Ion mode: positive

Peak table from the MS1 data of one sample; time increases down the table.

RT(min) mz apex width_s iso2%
17.07 564.505 7.9e1 5 -
17.07 550.488 6.8e1 5 -
17.07 617.529 5.4e1 13 -
17.07 894.416 5.2e1 5 -
17.07 574.483 4.9e1 5 -
17.07 631.533 4.7e1 8 -
17.07 716.646 4.2e1 4 -
17.07 736.692 2.0e1 6 -
17.07 217.097 1.9e1 5 -
17.07 304.966 1.8e1 5 -
17.08 618.547 8.4e1 8 -
17.08 538.487 6.3e1 11 -
17.08 628.517 5.2e1 3 -
17.08 546.455 4.6e1 5 -
17.08 732.675 3.9e1 5 -
17.08 603.514 3.8e1 11 -
17.08 570.553 2.5e1 5 -
17.09 605.529 6.2e1 3 -
17.09 695.453 6.0e1 3 -
17.09 607.556 6.0e1 4 -
17.09 619.542 5.4e1 9 -
17.09 129.992 4.3e1 8 -
17.09 714.620 3.9e1 6 -
17.09 584.456 2.6e1 6 -
17.09 915.402 2.0e1 4 -
17.09 995.419 1.6e1 5 -
17.10 658.578 7.3e1 4 -
17.10 540.509 5.3e1 5 -
17.10 368.369 5.0e1 5 -
17.10 510.463 4.4e1 8 -
17.10 520.453 4.2e1 9 -
17.10 583.561 3.4e1 4 -
17.10 511.457 2.2e1 5 -
17.10 570.437 2.2e1 3 -
17.11 624.583 7.8e1 5 -
17.11 609.553 6.9e1 4 -
17.11 652.612 6.1e1 6 -
17.11 637.589 5.9e1 18 -
17.11 748.475 4.7e1 4 -
17.11 506.429 2.6e1 3 -
17.11 102.093 2.5e1 8 -
17.12 646.580 7.4e1 4 -
17.12 743.438 7.0e1 3 -
17.12 1103.646 3.4e1 5 -
17.12 756.660 2.5e1 5 -
17.12 749.454 2.4e1 7 -
17.12 721.442 2.2e1 6 -
17.12 550.494 7.7e1 4 -
17.12 562.494 7.6e1 9 -
17.12 265.957 6.4e1 3 -
17.12 526.493 6.3e1 9 -
17.12 600.496 4.5e1 5 -
17.12 597.571 4.5e1 9 -
17.12 539.491 3.5e1 10 -
17.12 559.451 3.1e1 4 -
17.12 531.348 3.0e1 5 -
17.12 719.654 2.5e1 7 -
17.13 564.494 7.7e1 5 -
17.13 623.570 5.1e1 4 -
17.13 598.463 4.0e1 4 -
17.13 758.655 2.8e1 6 -
17.13 767.678 1.5e1 4 -
17.14 568.529 7.6e1 9 -
17.14 554.523 6.4e1 7 -
17.14 621.568 6.3e1 17 -
17.14 565.498 4.7e1 5 -
17.14 523.469 3.2e1 4 -
17.14 585.468 3.0e1 7 -
17.14 518.421 2.6e1 9 -
17.15 566.526 8.7e1 6 -
17.15 648.594 8.3e1 5 -
17.15 579.511 6.0e1 12 -
17.15 704.637 5.7e1 5 -
17.15 628.530 5.6e1 8 -
17.15 574.476 5.0e1 5 -
17.15 217.105 1.7e1 4 -
17.16 596.553 8.6e1 8 -
17.16 688.606 5.9e1 7 -
17.16 859.521 3.0e1 4 -
17.16 509.442 2.3e1 3 -
17.16 527.510 2.0e1 4 -
17.16 516.411 1.9e1 5 -
17.16 699.600 1.9e1 4 -
17.16 1027.455 1.9e1 3 -
17.17 610.576 8.1e1 7 -
17.17 616.534 7.6e1 10 -
17.17 579.520 6.0e1 9 -
17.17 536.484 5.6e1 8 -
17.17 534.462 5.2e1 5 -
17.17 560.474 5.0e1 7 -
17.17 685.154 4.6e1 7 -
17.17 714.629 4.2e1 5 -
17.17 686.150 3.9e1 6 -
17.17 612.583 3.7e1 6 -
17.17 513.485 1.7e1 5 -
17.17 671.559 3.4e1 6 -
17.17 484.455 2.8e1 16 -
17.17 699.159 2.2e1 4 -
17.18 568.536 8.5e1 23 -
17.18 552.511 8.0e1 13 -
